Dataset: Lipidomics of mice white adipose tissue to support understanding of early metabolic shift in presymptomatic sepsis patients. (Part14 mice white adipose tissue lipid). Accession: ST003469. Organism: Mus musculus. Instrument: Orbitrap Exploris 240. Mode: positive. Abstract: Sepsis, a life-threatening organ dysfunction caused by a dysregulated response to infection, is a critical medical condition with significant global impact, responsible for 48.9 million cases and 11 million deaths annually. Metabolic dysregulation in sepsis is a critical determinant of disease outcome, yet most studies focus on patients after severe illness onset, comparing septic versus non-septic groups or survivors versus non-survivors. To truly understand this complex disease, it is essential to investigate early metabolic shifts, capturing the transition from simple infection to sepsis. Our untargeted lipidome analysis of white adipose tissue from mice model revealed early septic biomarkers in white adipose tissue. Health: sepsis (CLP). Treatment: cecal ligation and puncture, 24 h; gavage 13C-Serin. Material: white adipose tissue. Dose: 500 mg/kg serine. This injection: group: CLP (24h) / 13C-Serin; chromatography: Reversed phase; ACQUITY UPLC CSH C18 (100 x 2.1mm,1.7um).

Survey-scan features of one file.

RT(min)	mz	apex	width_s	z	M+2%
14.11	477.394	5.1e6	4	1	-
14.11	203.086	3.8e6	4	-	-
14.11	634.613	2.1e6	5	1	-
14.11	792.703	1.8e6	8	-	-
14.11	1468.123	1.7e6	4	1	-
14.11	805.556	1.6e6	5	-	-
14.11	680.652	1.5e6	5	-	-
14.11	227.451	1.3e6	4	-	-
14.11	569.513	1.1e6	5	-	-
14.11	622.576	9.4e5	8	-	-
14.12	1401.185	6.3e6	4	1	46
14.12	802.694	6.2e6	4	1	-
14.12	1328.228	3.8e6	6	1	40
14.12	1379.205	3.0e6	3	1	60
14.12	1172.305	2.6e6	4	1	94
14.12	1447.193	2.5e6	3	1	68
14.12	1135.255	2.2e6	5	1	88
14.12	586.540	2.0e6	5	1	-
14.12	1134.256	1.8e6	5	-	-
14.12	856.680	1.8e6	6	1	-
14.12	1206.293	1.3e6	3	1	-
14.12	1395.064	1.3e6	3	1	-
14.12	257.211	1.2e6	3	-	-
14.13	737.711	6.6e6	4	1	16
14.13	608.598	2.2e6	3	-	-
14.13	1326.229	2.0e6	9	1	-
14.13	517.460	1.5e6	9	-	-
14.13	868.678	9.4e5	3	-	-
14.14	918.694	5.2e6	4	1	-
14.14	958.727	4.7e6	4	1	20
14.14	798.684	2.6e6	3	1	-
14.14	341.305	1.6e6	3	-	-
14.14	723.697	1.4e6	3	-	-
14.14	1382.292	9.4e5	6	-	-
14.15	706.635	3.6e6	4	1	-
14.15	718.634	2.9e6	4	1	-
14.15	678.640	2.8e6	4	1	-
14.15	690.603	2.7e6	4	1	-
14.15	660.591	2.7e6	4	1	-
14.15	704.618	2.4e6	3	1	-
